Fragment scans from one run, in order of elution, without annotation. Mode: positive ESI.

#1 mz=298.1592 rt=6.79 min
# mz;RA
83.0482;100
107.0867;14
109.0650;13
121.0675;11
123.1195;10
145.0665;11
149.0939;56
150.0984;12
167.0697;42
245.1181;51

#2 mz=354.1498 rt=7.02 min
# mz;RA
105.0691;21
111.0431;19
123.0407;22
149.0588;16
151.0759;33
197.0947;18
213.0976;26
231.1054;26
241.0839;19
259.0981;100

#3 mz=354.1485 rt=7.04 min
# mz;RA
93.0695;15
111.0432;27
137.0576;28
149.0561;14
151.0752;23
157.1002;16
185.0979;23
213.0899;33
241.0864;25
259.0962;100

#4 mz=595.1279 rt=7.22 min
# mz;RA
83.0476;15
105.0167;12
109.0303;8
127.0414;9
159.0374;11
231.0408;8
269.1849;8
347.0777;100
348.0761;22
349.0858;9

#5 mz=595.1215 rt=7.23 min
# mz;RA
109.0260;9
127.0408;20
159.0258;10
207.0660;8
233.1167;7
269.1746;10
347.0806;100
347.1917;8
348.0774;27
348.1300;9

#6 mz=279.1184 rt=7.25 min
# mz;RA
83.0493;100
84.0495;6
117.0712;9
147.0445;7
147.0791;11
149.0960;7
156.0857;8
171.0460;50
172.0483;12
203.0727;7

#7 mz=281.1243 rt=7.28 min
# mz;RA
83.0493;100
84.0523;12
105.0693;8
123.0419;12
137.0583;8
145.0676;12
158.1311;10
159.0844;10
163.0764;10
171.0427;23

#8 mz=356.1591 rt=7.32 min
# mz;RA
83.0494;19
145.0625;12
153.0937;12
165.0515;14
171.0436;17
177.0527;12
189.0557;11
219.1018;38
225.0775;100
261.1124;62

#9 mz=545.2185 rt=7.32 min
# mz;RA
65.0400;6
99.0858;6
127.0328;6
177.0509;9
207.0661;100
208.0706;12
351.1060;7
369.1185;16
369.1873;7
370.1255;7

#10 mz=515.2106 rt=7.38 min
# mz;RA
99.0477;4
175.0379;5
177.0562;100
178.0604;9
179.0397;7
195.0567;6
207.0684;20
207.1249;4
321.0964;6
339.1151;17

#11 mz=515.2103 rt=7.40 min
# mz;RA
133.0971;6
145.0334;5
177.0560;100
178.0573;21
179.0332;5
195.0625;10
207.0590;6
259.1387;6
321.0906;8
339.1049;24

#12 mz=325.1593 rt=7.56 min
# mz;RA
83.0494;28
119.0864;17
125.0220;16
145.0659;23
147.0818;24
163.0742;16
163.1104;18
191.0707;58
209.0815;100
210.0876;14

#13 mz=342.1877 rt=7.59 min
# mz;RA
83.0491;13
119.0869;5
145.0646;10
147.0799;12
149.0971;5
163.0752;9
165.0910;5
191.0703;35
209.0810;100
210.0863;11

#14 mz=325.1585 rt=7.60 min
# mz;RA
111.0446;11
119.0864;12
125.0217;17
145.0648;21
147.0815;25
149.0946;13
163.0750;32
191.0693;55
209.0807;100
210.0832;13

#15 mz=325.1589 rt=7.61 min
# mz;RA
83.0493;11
111.0446;15
125.0230;17
135.0806;17
145.0645;24
147.0812;22
163.0765;23
191.0712;63
209.0819;100
210.0854;14

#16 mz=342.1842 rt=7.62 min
# mz;RA
83.0491;10
125.0234;6
145.0631;9
147.0782;10
149.0960;5
163.0755;10
191.0695;38
192.0757;5
209.0806;100
210.0827;13

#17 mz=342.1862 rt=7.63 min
# mz;RA
83.0490;8
111.0445;5
125.0214;6
145.0654;10
147.0791;11
163.0746;12
191.0704;33
209.0803;100
210.0832;10
247.1308;6

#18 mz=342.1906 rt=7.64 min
# mz;RA
83.0498;8
119.0848;6
125.0243;5
145.0647;11
147.0815;13
149.0961;6
163.0762;11
191.0701;36
209.0813;100
210.0851;9

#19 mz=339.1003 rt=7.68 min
# mz;RA
83.0500;20
119.0869;10
137.0975;9
145.0274;28
145.0587;9
163.0747;10
177.0537;100
191.0715;13
209.0847;42
241.0836;10

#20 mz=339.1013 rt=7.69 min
# mz;RA
83.0495;16
97.0283;16
145.0291;20
161.0888;6
163.0761;9
177.0552;100
178.0575;7
191.0684;11
191.0985;7
209.0827;20

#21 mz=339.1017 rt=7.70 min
# mz;RA
83.0482;31
97.0267;8
145.0283;56
149.0569;7
151.0778;7
157.1022;8
177.0539;100
178.0616;10
191.0669;7
209.0829;16

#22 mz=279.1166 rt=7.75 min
# mz;RA
79.0548;27
83.0480;82
93.0711;25
105.0311;20
105.0698;100
121.0659;41
131.0499;15
133.0648;25
149.0623;39
195.0651;47

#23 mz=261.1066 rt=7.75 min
# mz;RA
77.0400;12
83.0485;25
91.0548;10
95.0843;11
105.0707;100
106.0731;9
133.0657;11
137.0943;9
171.0449;14
177.0549;24

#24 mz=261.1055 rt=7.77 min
# mz;RA
79.0538;10
83.0492;12
91.0499;5
105.0708;100
106.0738;9
163.0802;5
171.0473;17
172.0454;5
173.0905;7
177.0565;20

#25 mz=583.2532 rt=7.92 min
# mz;RA
81.0357;4
177.0586;13
178.0619;5
303.1190;100
304.1220;24
305.1884;4
339.0998;6
462.1112;4
509.3175;4

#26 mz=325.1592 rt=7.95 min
# mz;RA
111.0449;13
117.0720;11
119.0877;14
135.0805;12
145.0635;27
147.0816;28
163.0756;18
191.0708;68
209.0810;100
210.0901;11

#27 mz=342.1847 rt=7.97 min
# mz;RA
83.0507;5
111.0449;5
125.0228;7
145.0637;10
147.0807;10
149.0975;6
163.0773;9
191.0705;36
209.0818;100
210.0861;19

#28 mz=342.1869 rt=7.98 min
# mz;RA
83.0487;5
125.0228;5
145.0641;11
147.0797;10
149.0950;5
163.0760;8
191.0695;35
209.0801;100
210.0856;14
247.1340;9

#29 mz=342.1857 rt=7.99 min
# mz;RA
83.0509;7
119.0832;8
125.0223;6
145.0613;10
147.0802;9
163.0750;8
191.0700;38
209.0811;100
210.0849;13
247.1324;7

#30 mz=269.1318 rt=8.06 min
# mz;RA
83.0490;100
84.0556;12
97.0301;10
107.0885;12
113.0300;5
123.0780;6
147.0860;8
195.1418;5

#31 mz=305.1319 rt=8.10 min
# mz;RA
83.0509;16
117.0814;10
129.0707;7
133.0631;7
149.0969;37
150.0942;11
173.1294;7
184.0907;7
245.1162;100
246.1266;14

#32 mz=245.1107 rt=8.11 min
# mz;RA
83.0506;23
91.0533;14
105.0741;15
128.0687;11
131.0833;15
143.0839;12
147.0821;11
149.0948;100
150.0998;11
162.1056;12

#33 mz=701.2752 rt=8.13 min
# mz;RA
137.0552;5
163.0928;4
177.0562;100
178.0552;8
195.0693;13
321.0812;6
327.1510;7
332.1212;5
339.1062;20
339.1664;4

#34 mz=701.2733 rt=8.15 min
# mz;RA
137.0627;7
177.0558;100
178.0596;19
195.0691;17
277.0750;6
339.1089;41
340.1070;9
348.1201;5
396.2068;5
397.2525;5

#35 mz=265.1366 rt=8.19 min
# mz;RA
81.0341;10
83.0486;100
84.0527;11
93.0702;3
107.0836;4
117.0702;4
145.0667;5
147.0800;5
165.0518;4
191.0652;4

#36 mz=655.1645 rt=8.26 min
# mz;RA
175.0449;5
207.0639;100
208.0687;21
287.0502;13
288.0543;5
349.0576;6
351.1065;10
369.1134;14
370.1313;8

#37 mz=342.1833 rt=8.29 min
# mz;RA
83.0486;100
119.0852;38
135.0798;10
145.0640;8
147.0812;9
149.0592;8
163.0752;30
165.0908;10
191.0691;20
209.0821;21

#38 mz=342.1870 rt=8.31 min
# mz;RA
83.0486;100
84.0517;12
107.0839;11
119.0862;54
135.0799;16
147.0777;14
163.0754;38
173.0610;14
191.0718;40
209.0800;50

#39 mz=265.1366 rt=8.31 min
# mz;RA
81.0339;36
83.0492;100
84.0524;7
91.0543;5
105.0694;5
107.0863;4
119.0865;7
127.0435;9
147.0812;9
149.0974;11

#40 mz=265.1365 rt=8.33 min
# mz;RA
81.0331;54
81.0715;4
83.0490;100
84.0524;6
105.0696;6
119.0880;5
127.0402;13
135.0807;4
147.0795;4
149.0965;17

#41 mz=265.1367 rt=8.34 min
# mz;RA
81.0335;67
83.0491;100
84.0528;5
91.0544;5
93.0708;6
105.0712;4
117.0700;5
127.0388;12
135.0814;5
149.0965;23

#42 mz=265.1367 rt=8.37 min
# mz;RA
81.0337;71
83.0493;100
84.0536;5
93.0701;6
105.0694;4
107.0854;4
117.0698;4
121.0641;4
127.0390;14
149.0964;20

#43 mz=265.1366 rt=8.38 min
# mz;RA
81.0335;72
83.0493;100
84.0525;6
91.0545;5
93.0695;6
105.0695;4
127.0395;13
135.0793;4
145.0663;4
149.0961;24

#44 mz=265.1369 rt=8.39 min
# mz;RA
81.0334;69
83.0492;100
84.0530;4
91.0542;5
93.0695;5
105.0705;6
119.0865;4
127.0397;14
145.0658;4
149.0960;23

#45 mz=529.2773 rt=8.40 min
# mz;RA
83.0491;93
147.0816;11
165.0915;12
191.0714;18
209.0818;50
219.1383;10
227.0897;17
247.1330;22
265.1442;100
266.1472;17

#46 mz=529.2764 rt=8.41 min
# mz;RA
83.0491;75
149.0951;9
165.0919;10
191.0716;14
209.0813;46
219.1374;9
227.0925;14
247.1336;24
265.1442;100
266.1442;15

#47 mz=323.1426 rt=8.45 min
# mz;RA
81.0346;46
83.0499;100
93.0693;18
109.1028;33
119.0859;36
127.0438;28
137.0977;83
191.0713;39
209.0859;20
245.1166;22

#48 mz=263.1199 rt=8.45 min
# mz;RA
81.0338;57
83.0492;100
107.0843;4
117.0737;4
119.0843;5
121.0679;5
127.0402;11
145.0672;5
149.0971;18
163.0747;4

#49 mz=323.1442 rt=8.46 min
# mz;RA
81.0333;100
83.0496;81
109.1026;29
119.0851;21
127.0411;34
137.0976;81
149.0973;18
165.0933;17
209.0838;18
245.1216;19

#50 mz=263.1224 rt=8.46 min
# mz;RA
81.0337;64
83.0493;100
91.0563;3
93.0696;7
97.0274;4
107.0873;4
109.0290;4
127.0408;9
145.0647;5
149.0942;19

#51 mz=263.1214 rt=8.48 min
# mz;RA
81.0330;56
83.0496;100
93.0710;5
105.0691;5
107.0869;6
117.0710;5
119.0867;5
127.0382;12
135.0773;4
149.0961;16

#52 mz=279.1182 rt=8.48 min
# mz;RA
77.0383;8
81.0339;22
83.0506;100
105.0694;14
121.0680;8
123.0835;7
133.0666;6
149.0629;18
149.0958;23
177.0802;6

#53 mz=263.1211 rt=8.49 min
# mz;RA
81.0337;46
83.0493;100
84.0567;4
93.0708;5
107.0841;6
109.1027;4
119.0835;6
127.0374;8
145.0639;5
149.0953;13

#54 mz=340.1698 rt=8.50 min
# mz;RA
81.0340;48
83.0497;94
109.1014;22
127.0402;34
137.0960;79
145.0660;24
163.0741;25
191.0715;72
209.0801;100
245.1172;26

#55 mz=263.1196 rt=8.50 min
# mz;RA
81.0338;34
83.0491;100
93.0692;8
105.0670;4
107.0855;5
121.0650;3
127.0391;8
135.0794;3
137.0996;5
149.0954;11

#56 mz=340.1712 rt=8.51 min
# mz;RA
81.0345;23
83.0492;72
125.0221;24
127.0368;43
137.0973;56
145.0639;35
147.0818;26
163.0749;25
191.0706;67
209.0811;100

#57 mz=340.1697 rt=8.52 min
# mz;RA
83.0490;43
111.0443;17
125.0236;25
135.0826;18
137.0957;28
145.0670;23
147.0802;26
163.0760;29
191.0703;61
209.0810;100

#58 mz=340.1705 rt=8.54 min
# mz;RA
83.0492;57
111.0452;15
125.0262;13
135.0801;12
145.0639;24
147.0806;31
163.0742;35
191.0695;63
209.0802;100
210.0868;11

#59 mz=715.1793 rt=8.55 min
# mz;RA
148.0662;7
175.0378;11
207.0663;100
208.0681;21
347.1000;20
348.0811;6
351.1188;7
369.1227;26

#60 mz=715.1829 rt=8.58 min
# mz;RA
175.0329;8
177.0829;5
207.0670;100
208.0667;20
347.0840;21
347.2026;5
351.1080;11
352.1110;5
369.1195;8
376.1272;6

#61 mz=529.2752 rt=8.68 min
# mz;RA
83.0493;100
84.0527;8
149.0575;4
167.0701;13
229.1250;2
247.1361;11
248.1363;2
265.1464;3

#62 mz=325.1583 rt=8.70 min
# mz;RA
83.0491;30
119.0879;30
145.0686;14
147.0820;30
163.0769;36
165.0929;13
191.0710;100
192.0773;10
209.0809;79
210.0845;10

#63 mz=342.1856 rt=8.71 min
# mz;RA
83.0493;19
119.0866;29
145.0667;10
147.0817;25
163.0748;39
165.0896;13
191.0711;100
192.0778;11
209.0814;96
210.0839;14

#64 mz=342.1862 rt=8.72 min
# mz;RA
83.0493;21
119.0846;24
145.0640;10
147.0809;24
163.0764;30
165.0898;9
191.0698;93
192.0753;8
209.0811;100
210.0852;13

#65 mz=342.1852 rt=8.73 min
# mz;RA
83.0493;14
119.0857;22
145.0639;11
147.0799;24
163.0757;39
165.0908;9
191.0705;81
192.0741;11
209.0806;100
210.0837;17

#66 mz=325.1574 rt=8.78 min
# mz;RA
83.0493;65
91.0555;14
119.0885;31
145.0648;25
147.0806;41
163.0765;44
191.0705;100
192.0742;14
209.0789;86
245.1161;35

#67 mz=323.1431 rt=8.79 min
# mz;RA
81.0348;17
83.0494;100
119.0868;19
137.0957;16
147.0810;17
149.0960;28
163.0779;27
191.0702;55
209.0831;29
245.1187;59

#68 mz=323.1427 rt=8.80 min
# mz;RA
81.0340;33
83.0496;100
109.1006;12
137.0965;18
147.0793;13
149.0953;15
163.0746;14
191.0717;29
209.0808;17
245.1196;36

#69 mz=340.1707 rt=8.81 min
# mz;RA
83.0491;100
84.0542;7
119.0842;6
127.0392;8
137.0951;11
147.0819;6
163.0755;11
191.0719;22
209.0800;25
245.1171;26

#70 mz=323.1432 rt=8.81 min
# mz;RA
81.0332;49
83.0489;100
109.1012;21
127.0381;19
137.0953;47
149.0967;11
163.0711;10
191.0693;22
209.0810;16
245.1171;30

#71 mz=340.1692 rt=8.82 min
# mz;RA
81.0345;8
83.0494;100
84.0526;7
119.0849;6
127.0411;10
137.0958;13
163.0768;5
191.0693;13
209.0804;16
245.1169;18

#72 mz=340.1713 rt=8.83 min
# mz;RA
81.0319;9
83.0493;100
84.0521;6
109.1011;4
127.0380;12
137.0953;17
163.0762;5
191.0699;12
209.0798;10
245.1155;16

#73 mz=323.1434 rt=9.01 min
# mz;RA
83.0490;100
84.0523;4
108.0909;4
109.0302;4
111.0444;6
125.0953;16
137.0235;19
153.0918;17
161.0616;4
207.0637;8

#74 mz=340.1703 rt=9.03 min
# mz;RA
83.0488;100
111.0476;13
135.0817;8
137.0215;9
145.0653;12
147.0816;12
153.0914;8
163.0770;18
191.0718;37
209.0806;72

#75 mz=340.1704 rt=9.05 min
# mz;RA
83.0488;79
111.0448;12
119.0851;12
125.0263;12
135.0788;14
145.0630;21
147.0824;16
163.0733;19
191.0716;49
209.0801;100

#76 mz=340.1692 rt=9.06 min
# mz;RA
83.0483;82
111.0420;14
119.0849;17
125.0238;22
145.0642;29
147.0809;36
163.0758;26
191.0695;80
209.0817;100
210.0850;15

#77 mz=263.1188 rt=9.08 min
# mz;RA
79.0554;16
83.0497;100
91.0553;21
105.0709;27
119.0914;13
121.0674;22
133.0665;20
147.0446;15
149.0957;30
183.1164;14

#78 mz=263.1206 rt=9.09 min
# mz;RA
79.0546;27
83.0491;100
91.0532;14
93.0713;23
105.0693;31
121.0654;19
147.0468;16
149.0987;27
167.0721;16
245.1197;15

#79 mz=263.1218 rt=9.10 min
# mz;RA
81.0325;18
83.0487;100
93.0689;20
105.0716;26
121.0662;15
133.0635;21
147.0432;33
149.0957;59
167.0722;14
245.1185;20

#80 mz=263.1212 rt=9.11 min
# mz;RA
79.0544;20
83.0495;100
105.0697;35
107.0868;23
121.0653;25
143.0845;18
149.0956;76
150.1011;16
167.0718;15
245.1167;22

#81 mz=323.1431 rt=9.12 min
# mz;RA
79.0536;6
83.0492;100
107.0849;7
121.0648;9
125.0598;4
145.0633;4
149.0605;6
149.0958;20
167.0721;13
245.1172;24

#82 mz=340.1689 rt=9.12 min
# mz;RA
83.0501;57
119.0853;24
135.0800;19
145.0632;41
147.0809;26
149.0957;33
163.0751;37
191.0700;68
209.0816;100
245.1188;73

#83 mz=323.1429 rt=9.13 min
# mz;RA
79.0546;6
83.0491;100
107.0864;6
149.0608;5
149.0966;23
167.0707;16
199.1109;5
245.1165;32
246.1230;5
263.1332;4

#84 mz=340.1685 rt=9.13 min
# mz;RA
83.0487;68
125.0236;23
145.0646;41
147.0821;29
149.0950;23
163.0747;48
191.0717;70
209.0823;100
245.1158;76
263.1260;20

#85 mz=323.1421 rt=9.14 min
# mz;RA
79.0541;7
83.0492;100
105.0711;6
107.0855;7
121.0655;8
149.0565;7
149.0968;24
167.0702;16
199.1139;6
245.1174;30

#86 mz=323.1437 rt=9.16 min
# mz;RA
83.0489;100
107.0842;8
121.0663;6
125.0970;7
137.0249;11
149.0589;6
149.0953;22
153.0921;8
167.0705;16
245.1184;28

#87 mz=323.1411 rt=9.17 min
# mz;RA
83.0492;100
107.0861;9
125.0963;10
135.0804;7
137.0251;22
149.0957;13
153.0921;12
167.0719;7
207.0677;8
245.1159;24

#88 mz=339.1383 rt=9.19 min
# mz;RA
83.0496;100
119.0855;40
125.0963;26
137.0227;35
145.0638;25
153.0919;45
163.0751;50
191.0720;41
207.0652;26
209.0803;46

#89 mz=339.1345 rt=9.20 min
# mz;RA
83.0493;100
119.0854;38
125.0963;19
135.0809;18
137.0236;24
153.0913;26
163.0759;26
191.0706;26
209.0817;26
245.1170;20

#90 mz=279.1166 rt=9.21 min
# mz;RA
83.0493;100
84.0531;10
95.0910;6
105.0693;9
111.0499;7
121.0272;6
133.0664;7
137.0239;12
177.0529;8
195.0652;11

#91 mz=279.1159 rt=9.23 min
# mz;RA
83.0487;100
84.0560;6
95.0862;5
111.0423;10
137.0294;10
149.0616;7
177.0570;10
181.0475;6
195.0661;9
205.0470;7

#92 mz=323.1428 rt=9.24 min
# mz;RA
83.0492;100
105.0687;7
119.0867;6
137.0239;5
143.0856;6
149.0968;12
163.0767;5
171.1148;6
199.1131;6
245.1173;22

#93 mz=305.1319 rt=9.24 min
# mz;RA
83.0482;35
105.0709;25
133.0638;18
143.0828;23
145.0628;14
149.0969;100
150.1014;18
161.0980;17
171.1149;15
245.1171;87

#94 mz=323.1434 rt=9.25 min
# mz;RA
83.0491;100
84.0521;6
105.0704;6
107.0854;5
117.0691;5
131.0855;7
137.0246;5
149.0957;15
171.1135;6
245.1168;24

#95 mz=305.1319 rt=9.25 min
# mz;RA
83.0487;37
105.0717;15
131.0841;10
133.0647;11
149.0954;62
157.1013;11
171.1165;11
199.1121;12
227.1042;12
245.1159;100

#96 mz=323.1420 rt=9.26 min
# mz;RA
83.0491;100
84.0529;6
105.0705;8
117.0692;6
143.0846;4
145.0660;6
149.0959;16
171.1172;5
245.1178;20
246.1201;5

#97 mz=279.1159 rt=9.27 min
# mz;RA
83.0495;100
84.0530;4
85.0274;5
95.0850;5
111.0459;10
121.0280;3
137.0225;21
177.0589;7
195.0660;15
205.0487;5

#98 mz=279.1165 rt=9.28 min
# mz;RA
83.0496;100
95.0853;9
111.0446;15
121.0280;11
133.0640;6
137.0237;20
149.0550;7
177.0573;6
195.0644;17
205.0481;5

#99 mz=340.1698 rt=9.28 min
# mz;RA
83.0490;100
119.0854;13
145.0642;8
147.0797;8
149.0963;7
163.0751;13
191.0708;18
209.0826;14
245.1176;38
246.1205;8

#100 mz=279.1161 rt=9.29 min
# mz;RA
83.0493;100
93.0346;6
95.0889;6
111.0432;11
121.0319;6
137.0240;16
151.0784;7
177.0569;10
195.0653;15
205.0482;8

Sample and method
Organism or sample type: Eremophila yinnetharrensis
Mass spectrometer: micrOTOF-Q II
Study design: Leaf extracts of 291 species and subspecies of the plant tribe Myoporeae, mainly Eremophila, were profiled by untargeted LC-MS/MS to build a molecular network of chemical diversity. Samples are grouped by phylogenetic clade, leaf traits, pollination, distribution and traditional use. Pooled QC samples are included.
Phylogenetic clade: h10
Material: leaf extract
Setting: eremean
Study: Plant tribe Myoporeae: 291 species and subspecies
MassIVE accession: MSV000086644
